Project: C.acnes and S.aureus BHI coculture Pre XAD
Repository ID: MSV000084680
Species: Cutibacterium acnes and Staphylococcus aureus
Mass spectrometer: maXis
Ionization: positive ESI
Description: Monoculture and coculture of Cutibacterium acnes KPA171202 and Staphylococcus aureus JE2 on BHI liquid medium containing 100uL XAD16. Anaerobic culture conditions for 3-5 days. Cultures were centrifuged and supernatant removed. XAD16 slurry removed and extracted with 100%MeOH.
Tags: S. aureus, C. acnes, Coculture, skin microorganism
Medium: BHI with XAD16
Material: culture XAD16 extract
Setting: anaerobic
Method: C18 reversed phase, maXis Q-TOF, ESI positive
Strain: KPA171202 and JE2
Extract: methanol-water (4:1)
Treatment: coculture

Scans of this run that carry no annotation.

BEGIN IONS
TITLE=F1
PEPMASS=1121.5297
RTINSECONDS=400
1121.5223 100
230.1154 12
1105.4883 12
337.2192 9
594.3271 9
440.2480 7
781.4612 7
365.2138 7
1104.4849 7
583.3121 6
296.1891 6
359.1510 6
344.1803 5
213.1198 5
584.3202 5
595.3358 5
338.2250 5
245.1192 5
END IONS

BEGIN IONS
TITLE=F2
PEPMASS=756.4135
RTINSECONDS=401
133.0859 100
176.0383 80
344.1804 80
177.1125 67
490.1584 62
247.0737 44
229.1172 39
201.1212 37
264.0993 37
219.0793 30
267.1345 25
147.1088 25
200.1035 21
134.0897 21
221.1361 21
229.1502 20
245.1100 20
473.2745 19
END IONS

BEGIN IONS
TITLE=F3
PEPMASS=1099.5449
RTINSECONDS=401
594.3224 100
365.2173 91
337.2267 39
595.3271 38
230.1131 28
366.2191 22
344.1777 19
338.2279 18
359.1598 13
660.3011 13
183.1486 12
596.3306 10
213.0830 10
245.1129 9
583.3294 8
326.2080 8
229.1483 7
531.2885 7
END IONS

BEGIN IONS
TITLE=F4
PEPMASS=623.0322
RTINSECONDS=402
540.0054 100
623.0316 95
477.9883 33
558.0166 29
393.9689 23
475.9921 23
455.9850 20
415.9712 14
413.9749 14
331.9538 13
541.0061 10
351.9605 7
133.0852 6
457.9835 6
289.9419 5
373.9624 5
353.9561 4
287.9470 4
END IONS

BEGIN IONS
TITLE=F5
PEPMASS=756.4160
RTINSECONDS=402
490.1632 100
176.0367 87
247.0751 86
133.0869 55
177.1129 53
344.1807 47
229.1207 42
264.1005 42
201.1239 42
375.1331 39
219.0808 31
129.1021 30
472.1518 28
200.1021 27
603.2432 24
286.1407 23
244.0932 22
199.1815 22
END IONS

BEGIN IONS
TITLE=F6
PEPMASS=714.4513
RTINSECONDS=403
133.0848 100
177.1106 68
229.1545 21
147.1006 20
221.1394 18
191.1257 14
473.2751 13
211.1427 11
175.0959 11
283.1768 11
245.1167 11
131.0897 10
244.1283 9
327.1939 9
175.1146 9
134.0882 8
102.0711 8
202.1197 8
END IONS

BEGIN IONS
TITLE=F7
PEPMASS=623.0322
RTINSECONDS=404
623.0327 100
540.0057 97
477.9901 37
558.0190 29
475.9941 23
393.9701 18
455.9888 17
413.9764 14
415.9726 14
331.9520 11
541.0088 11
289.9443 7
133.0853 6
351.9630 6
457.9839 5
287.9472 5
478.9898 5
395.9666 4
END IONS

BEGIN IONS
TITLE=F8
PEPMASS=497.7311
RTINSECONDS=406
116.0717 100
136.0748 48
233.1298 42
359.1234 36
244.0934 30
279.1338 16
120.0814 16
181.0990 14
248.0878 14
177.1117 14
328.1100 13
216.0982 13
331.1264 11
456.1771 10
227.0669 10
427.1750 10
461.1691 10
198.0892 10
END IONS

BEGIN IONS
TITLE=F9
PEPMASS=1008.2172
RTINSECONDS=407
490.1565 100
603.2498 42
1008.2136 35
274.0933 30
491.1660 27
375.1327 26
247.0717 19
575.2446 18
245.1098 17
264.0966 16
717.3225 15
472.1516 15
716.3325 15
604.2529 15
230.1157 14
428.2191 13
344.1873 12
492.1578 11
END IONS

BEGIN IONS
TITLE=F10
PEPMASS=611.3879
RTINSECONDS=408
133.0861 100
177.1111 92
221.1397 21
147.1010 20
235.1522 19
191.1277 17
173.1145 14
197.1254 14
180.1053 12
199.0939 12
465.2619 12
407.2238 11
159.0999 11
283.1757 11
509.2940 10
419.2235 10
345.1873 10
195.1117 10
END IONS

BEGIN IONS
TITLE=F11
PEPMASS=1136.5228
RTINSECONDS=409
1136.5236 100
923.4055 58
825.4284 53
397.2101 40
924.4129 40
709.3875 39
826.4380 30
1038.5303 26
284.1251 25
610.3232 22
625.3131 21
1039.5448 20
527.2072 18
611.3129 17
229.1571 16
245.1145 14
496.2741 13
497.2728 13
END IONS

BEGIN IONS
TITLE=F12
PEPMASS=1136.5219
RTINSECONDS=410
1136.5183 100
923.4130 99
825.4324 65
397.2076 43
924.4188 38
284.1230 25
610.3185 24
709.3807 20
826.4385 19
496.2751 19
640.2932 19
1038.5477 16
583.3212 16
1039.5452 12
229.1533 12
625.3043 11
1134.6196 11
497.2426 10
END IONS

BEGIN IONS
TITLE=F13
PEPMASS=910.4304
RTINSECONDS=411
910.4265 100
797.3528 12
622.0286 10
229.1537 7
245.1159 6
244.1286 6
230.1122 5
798.3430 5
344.1812 4
409.1471 4
177.1114 4
383.2227 3
359.1597 3
643.2726 3
307.0934 3
133.0853 3
247.0737 3
266.1477 3
END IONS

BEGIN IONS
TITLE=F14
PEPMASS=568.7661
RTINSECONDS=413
186.1237 100
284.1235 79
397.2078 50
201.1224 41
214.1176 26
312.1552 25
369.2126 23
169.0962 17
133.0856 17
398.2137 15
285.1275 15
496.2761 14
177.1109 13
266.1503 12
141.1008 10
155.0807 10
429.2307 9
330.1656 9
END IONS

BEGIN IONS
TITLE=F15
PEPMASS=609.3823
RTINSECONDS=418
133.0863 100
177.1119 71
280.1431 54
191.1270 22
221.1411 21
147.1011 19
199.0939 17
281.1477 14
146.0930 13
195.1135 13
129.0923 13
173.1163 13
451.2509 13
131.0882 12
235.1544 11
308.1358 11
101.0605 11
202.1185 10
END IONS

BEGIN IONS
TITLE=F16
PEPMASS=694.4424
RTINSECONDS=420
133.0859 100
177.1116 82
147.1026 28
191.1283 25
129.0903 22
173.1163 19
229.1562 17
101.0615 17
221.1397 14
173.0982 13
178.1164 12
235.1541 11
205.1439 10
311.2052 10
473.2704 10
283.1744 10
102.0674 10
239.1450 10
END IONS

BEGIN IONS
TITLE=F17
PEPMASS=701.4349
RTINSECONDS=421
177.1132 100
133.0855 88
230.1148 29
191.1271 25
173.1132 23
131.0891 21
688.3126 21
147.1016 21
235.1548 18
171.1014 16
229.1511 16
221.1378 14
699.4058 14
153.0989 14
279.1828 13
146.0934 13
124.0819 13
193.1124 12
END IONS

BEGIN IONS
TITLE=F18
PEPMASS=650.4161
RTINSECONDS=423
133.0855 100
177.1121 68
229.1553 43
147.1017 33
212.1050 30
244.1301 30
440.2512 22
191.1270 20
221.1390 19
101.0588 16
129.0919 14
180.1019 14
173.0998 13
146.0933 13
173.1136 12
205.1411 12
648.3148 11
153.1013 11
END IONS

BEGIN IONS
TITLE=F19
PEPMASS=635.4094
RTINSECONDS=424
133.0850 100
177.1120 60
147.1012 39
191.1268 25
221.1383 20
173.1183 19
153.1035 17
357.1792 16
146.0947 15
109.0762 14
131.0899 13
246.1452 13
205.1405 12
101.0592 12
199.0939 11
158.0914 11
197.1290 11
235.1558 10
END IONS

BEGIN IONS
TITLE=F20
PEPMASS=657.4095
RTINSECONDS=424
133.0856 100
177.1120 82
191.1266 37
173.0976 33
147.1001 28
221.1412 24
235.1561 18
180.1046 17
567.3309 17
131.0863 16
283.1704 15
211.1413 15
217.1253 14
205.1425 13
168.1064 12
202.1205 12
175.0978 12
625.3781 12
END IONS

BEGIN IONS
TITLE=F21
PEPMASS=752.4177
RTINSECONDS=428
474.1648 100
231.0795 93
201.1227 72
244.0924 62
248.1052 61
133.0864 53
229.1181 53
456.1545 39
315.1295 38
298.1036 35
284.1610 35
177.1121 35
587.2484 34
359.1363 34
129.1010 30
199.1785 29
200.1048 28
286.1372 28
END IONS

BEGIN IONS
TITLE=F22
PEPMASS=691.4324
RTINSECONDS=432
133.0855 100
177.1129 77
229.1555 41
191.1292 36
221.1379 25
224.1304 24
235.1530 22
195.1107 19
363.1475 19
199.0942 18
147.0999 18
271.1497 18
581.3519 16
146.0934 15
187.1143 15
102.0652 15
173.1163 14
231.1401 14
END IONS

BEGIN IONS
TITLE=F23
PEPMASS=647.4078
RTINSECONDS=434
177.1107 100
133.0853 87
191.1278 56
244.1280 29
221.1381 29
199.0920 26
175.1145 26
147.1012 26
229.1550 26
360.1920 25
129.0926 21
161.1132 21
101.0601 19
523.3099 19
151.0827 18
465.2724 16
143.1057 16
205.1419 15
END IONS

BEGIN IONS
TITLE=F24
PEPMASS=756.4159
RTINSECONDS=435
133.0859 100
177.1126 80
176.0375 71
247.0748 55
201.1220 52
200.1044 50
229.1198 47
231.0788 43
244.0948 41
474.1670 39
490.1631 37
219.0803 32
199.1812 31
315.1252 30
375.1306 30
472.1517 30
286.1382 29
229.1569 29
END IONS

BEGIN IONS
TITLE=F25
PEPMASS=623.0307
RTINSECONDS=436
623.0311 100
540.0054 94
477.9883 37
558.0163 32
393.9697 20
475.9936 20
455.9872 18
415.9716 14
413.9752 13
541.0084 11
331.9550 11
351.9616 8
289.9436 8
457.9832 7
133.0856 6
287.9456 6
353.9532 6
478.9857 5
END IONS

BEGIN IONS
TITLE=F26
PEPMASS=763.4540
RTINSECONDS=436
302.1519 100
330.1489 99
133.0854 56
177.1118 51
443.2325 47
147.1026 38
191.1293 36
331.1492 23
242.1469 20
304.1546 19
514.2687 16
453.1870 15
131.1068 15
173.1189 15
204.1394 14
153.1012 14
244.1301 13
129.0887 12
END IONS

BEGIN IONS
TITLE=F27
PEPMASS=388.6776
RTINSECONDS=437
197.1292 100
203.1032 93
136.0766 77
193.1007 25
225.1239 19
159.0747 16
223.1407 12
383.1894 12
244.1319 10
147.0780 9
185.0945 8
187.0719 8
221.0914 8
176.1469 8
340.1531 8
141.0676 7
120.0479 6
204.1033 6
END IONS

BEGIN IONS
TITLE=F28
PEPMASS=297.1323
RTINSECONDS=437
133.0651 100
105.0708 22
130.0628 10
197.1001 8
111.0413 6
134.0382 6
134.0692 6
225.0384 6
295.1648 6
221.1643 6
253.0919 5
145.1038 5
179.1290 5
214.1253 5
169.0982 5
151.0417 5
148.0450 5
182.0712 5
END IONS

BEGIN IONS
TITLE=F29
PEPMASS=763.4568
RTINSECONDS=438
330.1461 100
302.1520 52
443.2321 48
133.0853 30
331.1495 25
129.1004 24
177.1115 20
305.1821 19
242.1481 16
173.1174 13
242.1853 11
244.1298 11
303.1580 10
147.1006 10
355.2326 10
204.1358 9
709.3483 9
514.2708 9
END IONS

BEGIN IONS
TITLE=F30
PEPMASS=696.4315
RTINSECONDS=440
133.0856 100
177.1114 79
147.1016 48
191.1281 32
235.1538 23
205.1439 23
244.1296 21
523.3106 20
581.3550 18
173.1221 17
437.1983 17
421.2392 17
230.1187 17
194.1131 16
391.2318 16
129.0919 15
567.3328 14
195.1126 14
END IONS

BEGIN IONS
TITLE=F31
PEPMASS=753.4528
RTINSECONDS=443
473.2749 100
376.2221 29
474.2803 28
182.1185 23
281.1876 19
154.1230 15
286.1401 12
245.1275 12
133.0874 11
244.1288 11
244.0932 10
231.0802 9
253.1917 9
195.1139 8
129.1001 7
475.2794 7
200.1026 7
201.1205 7
END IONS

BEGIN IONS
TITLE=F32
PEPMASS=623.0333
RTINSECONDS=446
540.0059 100
623.0326 96
477.9892 40
558.0170 33
393.9695 21
475.9941 19
455.9889 15
413.9772 15
415.9718 12
541.0093 11
331.9540 11
351.9608 8
289.9430 8
457.9814 6
290.9265 6
269.9351 5
329.9594 4
353.9533 4
END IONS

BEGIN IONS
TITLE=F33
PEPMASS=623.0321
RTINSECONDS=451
623.0323 100
540.0052 98
477.9893 36
558.0178 32
475.9919 22
393.9689 22
455.9871 16
415.9738 15
413.9757 13
331.9534 11
541.0090 10
351.9582 8
457.9799 6
395.9687 6
353.9557 5
289.9415 5
559.0206 5
478.9852 5
END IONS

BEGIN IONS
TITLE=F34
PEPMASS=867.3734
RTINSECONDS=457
453.1669 100
437.1943 27
454.1693 26
438.2029 10
455.1725 8
245.1232 4
229.1534 3
360.1856 3
147.0987 3
199.1055 3
101.0580 3
244.1312 3
344.1804 2
474.2788 2
211.1454 2
312.1725 2
407.1609 2
251.1349 2
END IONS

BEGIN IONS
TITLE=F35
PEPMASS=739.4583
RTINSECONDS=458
437.1940 100
247.0756 88
360.1596 73
332.1624 62
326.1457 31
176.0353 31
438.2003 24
177.1109 22
473.2768 19
333.1644 19
129.1004 15
459.2240 13
133.0828 13
229.1556 12
314.1507 12
147.1115 12
138.0972 11
230.1132 11
END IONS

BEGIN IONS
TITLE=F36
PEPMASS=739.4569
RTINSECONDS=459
247.0746 100
360.1602 73
332.1631 73
437.1890 46
176.0373 37
129.1027 21
219.0787 19
361.1618 18
248.0775 18
242.1879 17
371.2306 17
314.1549 14
438.1976 14
333.1658 14
218.1487 14
478.3037 13
365.2131 12
296.1615 12
END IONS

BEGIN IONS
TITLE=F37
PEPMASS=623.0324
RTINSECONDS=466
540.0052 100
623.0312 100
477.9899 40
558.0158 31
475.9936 24
393.9714 19
455.9862 18
413.9760 14
415.9711 13
541.0098 10
331.9536 10
351.9594 8
457.9821 7
478.9845 5
329.9563 5
309.9546 5
289.9448 4
559.0190 4
END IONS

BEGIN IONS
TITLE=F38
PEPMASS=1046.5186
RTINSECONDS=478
1046.5128 100
245.1099 9
326.2104 8
343.1875 6
583.3235 6
295.1647 6
229.1623 5
440.2295 5
175.1105 5
274.0899 5
176.0758 5
828.4344 4
392.2296 4
623.2871 4
348.0637 4
369.1597 4
394.1975 4
138.0558 4
END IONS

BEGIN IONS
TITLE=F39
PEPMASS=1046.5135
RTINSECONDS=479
1046.5144 100
245.1102 8
553.2448 5
103.0754 5
176.1294 5
779.1575 5
340.1825 4
229.1655 4
656.2770 4
345.1849 4
600.2753 4
511.2927 4
357.1788 3
244.1483 3
732.2800 3
771.2635 3
306.1436 3
435.2220 3
END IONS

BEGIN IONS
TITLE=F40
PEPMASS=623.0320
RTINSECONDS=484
623.0306 100
540.0063 89
558.0176 31
477.9893 30
475.9934 20
393.9696 18
455.9871 14
415.9721 13
541.0074 11
331.9550 9
457.9837 8
413.9788 8
351.9608 7
289.9441 5
287.9477 4
291.9408 4
329.9578 4
204.9752 4
END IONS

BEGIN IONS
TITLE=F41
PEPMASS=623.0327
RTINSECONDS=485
623.0314 100
540.0053 100
477.9884 39
558.0153 35
393.9694 24
475.9929 22
455.9872 18
413.9771 15
541.0070 15
415.9728 13
331.9524 13
351.9587 8
289.9417 6
457.9854 6
478.9825 6
353.9563 5
287.9480 4
290.9276 4
END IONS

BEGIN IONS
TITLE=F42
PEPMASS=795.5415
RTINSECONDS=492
795.5381 100
459.1875 62
411.1971 38
574.2123 36
203.1039 36
780.3408 33
244.1263 31
528.2173 22
736.3124 18
575.2072 16
372.1572 16
215.0899 14
405.1745 14
225.1208 14
556.1943 14
340.1628 13
460.1879 13
227.1040 13
END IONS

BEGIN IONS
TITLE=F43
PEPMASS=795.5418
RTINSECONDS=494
795.5401 100
459.1866 51
203.1010 40
574.2181 38
411.1870 30
780.3201 15
711.2839 15
184.1520 15
220.1601 15
230.1170 14
185.0857 14
244.1272 14
557.2089 13
482.2365 12
383.1949 12
159.0807 11
398.1349 11
226.1252 11
END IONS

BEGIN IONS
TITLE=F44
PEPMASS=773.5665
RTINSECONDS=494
203.1016 100
411.1891 77
383.1939 21
136.0778 18
340.1484 15
546.2541 14
225.1218 14
159.0769 13
322.1462 10
574.2538 10
229.1529 8
187.0711 8
365.1827 8
366.1671 8
308.2013 8
412.1866 8
197.1323 8
204.1099 8
END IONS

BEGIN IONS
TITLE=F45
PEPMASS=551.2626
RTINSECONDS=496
280.1451 100
281.1484 35
308.1388 33
244.1282 28
213.0624 13
239.1273 8
291.0903 8
335.2253 7
123.1135 7
390.1405 7
136.0778 7
183.1390 7
266.1144 7
245.1220 7
165.1702 7
229.1590 6
133.0891 6
237.1309 6
END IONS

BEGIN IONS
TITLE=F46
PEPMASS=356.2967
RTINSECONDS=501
310.0976 100
282.1069 21
311.1020 20
119.0485 14
149.0593 14
96.9976 13
123.0517 12
115.0566 11
315.2711 10
147.0819 9
133.0660 9
101.0405 9
227.0768 7
283.1066 7
117.0560 7
221.1161 7
96.9754 6
247.0979 6
END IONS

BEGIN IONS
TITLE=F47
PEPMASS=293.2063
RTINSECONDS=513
120.0822 100
249.1611 22
158.0572 20
166.0826 12
201.1001 12
247.1127 11
125.1087 9
219.9672 8
121.0880 8
119.0826 8
178.0003 8
251.0269 7
167.0464 7
221.1622 7
103.0565 6
116.0775 6
108.0866 6
112.0718 6
END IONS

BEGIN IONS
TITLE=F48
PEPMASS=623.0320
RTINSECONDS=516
623.0318 100
540.0062 98
477.9895 43
558.0157 34
475.9936 23
393.9713 21
455.9879 19
415.9709 18
413.9754 16
331.9535 12
351.9579 9
541.0076 9
289.9434 7
457.9846 5
395.9670 5
478.9915 5
559.0195 5
329.9569 5
END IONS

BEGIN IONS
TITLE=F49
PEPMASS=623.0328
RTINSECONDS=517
540.0070 100
623.0314 81
477.9893 35
558.0158 25
475.9942 23
393.9696 21
455.9880 17
413.9779 14
331.9548 12
541.0079 12
415.9756 11
289.9417 8
351.9609 8
353.9553 5
291.9402 5
457.9853 5
329.9588 5
373.9637 4
END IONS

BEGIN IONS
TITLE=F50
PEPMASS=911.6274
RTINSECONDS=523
911.6271 100
581.2746 6
167.0891 5
450.0422 5
103.1198 5
649.3107 5
212.1004 5
274.1561 5
258.9734 5
315.1969 5
376.1642 5
END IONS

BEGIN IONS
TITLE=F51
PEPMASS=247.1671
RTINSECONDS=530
124.0860 100
148.0888 19
125.0918 17
128.0491 5
165.1143 5
154.0759 5
132.0548 5
116.0726 5
187.1006 4
175.0702 4
END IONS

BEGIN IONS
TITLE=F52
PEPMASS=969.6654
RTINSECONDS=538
969.6658 100
220.9583 8
332.1065 6
209.1763 5
336.1068 5
967.2688 5
392.1953 5
END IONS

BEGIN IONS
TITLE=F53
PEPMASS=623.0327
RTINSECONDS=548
540.0070 100
623.0331 95
477.9895 36
558.0160 36
393.9712 26
475.9944 25
455.9892 21
413.9764 15
415.9725 14
331.9540 12
541.0085 11
351.9608 8
457.9859 7
289.9439 7
269.9389 6
395.9691 6
287.9488 5
353.9570 5
END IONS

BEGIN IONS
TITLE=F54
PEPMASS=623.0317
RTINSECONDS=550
540.0058 100
623.0322 95
477.9897 40
558.0172 34
475.9937 24
393.9711 22
455.9871 18
415.9715 16
413.9763 14
331.9551 12
541.0095 11
351.9609 8
457.9830 7
289.9446 6
373.9633 6
353.9565 6
269.9384 5
333.9498 5
END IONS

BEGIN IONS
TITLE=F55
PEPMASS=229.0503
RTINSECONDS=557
183.0924 100
148.0860 32
184.0954 27
107.0626 10
189.1143 10
212.1043 10
155.0614 10
167.0719 10
172.0824 9
227.1308 7
198.0945 6
115.0557 6
146.0588 5
188.0826 5
125.0705 5
182.0621 5
137.0953 5
150.0609 5
END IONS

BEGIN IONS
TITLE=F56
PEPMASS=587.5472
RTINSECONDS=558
587.5446 100
558.0188 34
123.0398 8
321.2406 8
393.9700 8
299.0768 7
144.0838 6
188.0711 6
559.0250 6
355.2670 6
476.0025 6
154.0891 6
168.0068 6
118.0662 6
410.0917 6
317.1686 5
203.1019 5
229.1238 5
END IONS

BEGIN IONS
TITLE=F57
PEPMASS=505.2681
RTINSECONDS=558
136.0522 100
124.1130 20
138.0492 20
123.1183 7
162.0709 6
137.0574 6
461.2733 5
444.3525 5
218.1301 4
485.3131 3
193.1012 3
112.0906 3
139.0499 3
229.1494 2
411.2621 2
257.1688 2
320.1472 2
417.2556 2
END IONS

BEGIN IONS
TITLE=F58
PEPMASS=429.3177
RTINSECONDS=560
429.3203 100
171.0116 12
182.1279 7
387.1927 6
152.1143 4
172.0235 4
169.1177 4
140.0730 3
273.0361 3
213.0204 3
149.1318 3
274.1011 3
310.1908 3
221.0986 2
179.0845 2
153.0035 2
323.1984 2
END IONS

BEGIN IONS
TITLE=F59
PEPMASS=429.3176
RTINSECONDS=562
429.3176 100
171.0147 11
182.1269 8
155.0194 8
382.2396 7
109.0998 6
137.0691 6
387.1955 5
247.2441 5
249.1592 4
96.9970 4
301.1405 4
235.1095 4
269.1306 4
196.1010 4
256.0722 4
183.0513 4
319.2985 4
END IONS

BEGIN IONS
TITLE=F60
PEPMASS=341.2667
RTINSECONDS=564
341.2675 100
145.0669 14
339.2314 9
282.2845 8
178.0630 7
197.0970 6
158.0643 6
236.1567 6
133.0620 6
241.1220 5
177.0939 5
339.3398 5
131.0474 5
236.1297 5
305.1370 5
END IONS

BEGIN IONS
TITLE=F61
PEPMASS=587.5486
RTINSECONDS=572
587.5532 100
427.2506 24
558.0141 19
586.0438 17
393.9683 9
159.0933 9
476.0001 7
351.1788 7
198.0101 5
245.1137 5
428.2511 5
156.0835 5
265.1201 5
559.0198 5
558.9761 4
228.9988 4
229.0530 4
307.9549 4
END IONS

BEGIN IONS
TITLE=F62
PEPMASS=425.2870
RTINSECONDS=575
425.2875 100
324.3268 10
381.2260 2
232.9940 2
213.0103 2
319.2953 2
188.0735 1
214.9813 1
301.1447 1
184.1321 1
265.0818 1
196.0851 1
223.1687 1
337.2055 1
240.0754 1
361.2968 1
142.0708 1
281.0733 1
END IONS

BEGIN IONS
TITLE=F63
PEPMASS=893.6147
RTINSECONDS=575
893.6215 100
227.1495 5
486.0632 4
511.1745 3
287.1934 3
854.6192 3
126.0743 3
END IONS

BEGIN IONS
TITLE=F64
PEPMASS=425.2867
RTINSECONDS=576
425.2871 100
324.3239 15
105.0694 5
233.0001 5
423.2695 5
162.0502 4
378.2487 3
123.1142 3
325.3181 3
252.1592 3
171.0113 3
247.0143 3
217.0069 3
365.1783 3
127.1159 3
150.0302 3
219.0681 3
315.0759 2
END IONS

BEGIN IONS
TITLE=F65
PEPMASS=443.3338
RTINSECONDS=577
443.3345 100
310.1203 21
292.1038 8
185.0740 8
213.0682 6
266.1305 6
231.0982 4
258.0800 4
168.0568 4
101.0755 4
400.1749 3
199.1290 3
441.2593 3
239.0860 3
341.1798 3
168.0870 3
194.1940 3
166.0070 3
END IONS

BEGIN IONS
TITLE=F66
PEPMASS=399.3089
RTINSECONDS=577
399.3068 100
336.2265 22
291.1718 11
161.0243 6
175.1045 6
337.2316 5
121.1020 4
149.1298 4
199.1464 4
397.0954 4
224.0914 4
371.2309 4
275.2193 4
195.0522 4
253.1204 4
285.1555 4
338.2487 4
310.3189 4
END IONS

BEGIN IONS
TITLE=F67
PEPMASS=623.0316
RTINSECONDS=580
540.0052 100
623.0312 98
477.9894 39
558.0163 33
475.9947 25
393.9704 23
455.9887 20
413.9770 15
331.9532 14
541.0051 13
415.9721 12
351.9618 8
457.9832 6
289.9428 6
353.9565 5
478.9848 5
559.0216 4
269.9369 4
END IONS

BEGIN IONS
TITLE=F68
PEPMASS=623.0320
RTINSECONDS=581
623.0321 100
540.0057 96
477.9888 38
558.0162 32
393.9711 21
475.9929 19
455.9871 17
413.9777 14
415.9723 13
541.0104 11
331.9531 9
457.9838 7
289.9404 6
351.9582 6
353.9537 5
287.9448 4
559.0207 4
478.9856 4
END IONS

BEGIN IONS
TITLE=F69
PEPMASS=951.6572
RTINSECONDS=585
951.6595 100
115.0764 3
157.1228 3
158.1272 2
429.2786 2
145.0491 2
286.1265 2
309.2153 2
293.1458 2
362.1151 2
484.2287 2
229.1644 1
271.1358 1
949.6450 1
549.1132 1
END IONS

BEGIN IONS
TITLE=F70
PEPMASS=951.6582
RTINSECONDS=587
951.6594 100
685.4335 3
158.1259 2
293.1675 2
215.1609 2
575.2456 2
287.1276 2
291.1411 2
290.1049 2
137.1286 2
286.0858 1
289.1589 1
891.6662 1
289.1161 1
498.2380 1
END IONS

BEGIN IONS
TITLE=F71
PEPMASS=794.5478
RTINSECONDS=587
551.3275 100
607.3910 82
495.2650 72
663.4534 55
608.3934 45
552.3288 31
664.4598 28
496.2701 24
132.1018 15
439.2028 12
609.3931 11
553.3295 7
665.4610 4
497.2694 4
685.4338 4
130.0851 3
229.1608 3
136.0570 3
END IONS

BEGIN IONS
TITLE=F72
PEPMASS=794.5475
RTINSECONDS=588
551.3270 100
607.3895 84
495.2665 72
663.4516 66
608.3913 40
664.4535 36
552.3316 31
496.2691 26
132.1020 22
609.3954 12
439.1982 12
553.3288 8
136.0578 7
665.4556 5
497.2763 3
133.0760 3
440.1961 3
130.0856 3
END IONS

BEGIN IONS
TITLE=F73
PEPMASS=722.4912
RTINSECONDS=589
685.4359 100
495.2664 69
551.3275 65
607.3917 57
663.4531 25
552.3322 25
496.2702 21
608.3953 18
664.4575 14
439.2020 14
686.4413 6
440.2050 5
553.3350 4
609.3995 4
383.1407 3
497.2772 3
703.4586 1
722.4874 1
END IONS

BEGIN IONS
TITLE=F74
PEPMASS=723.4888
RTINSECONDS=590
685.4365 100
551.3275 43
495.2653 39
607.3901 34
686.4391 28
663.4535 17
552.3315 17
608.3942 13
496.2700 13
664.4556 8
439.2034 8
553.3346 4
440.2036 2
609.3958 2
665.4602 2
497.2711 1
383.1405 1
END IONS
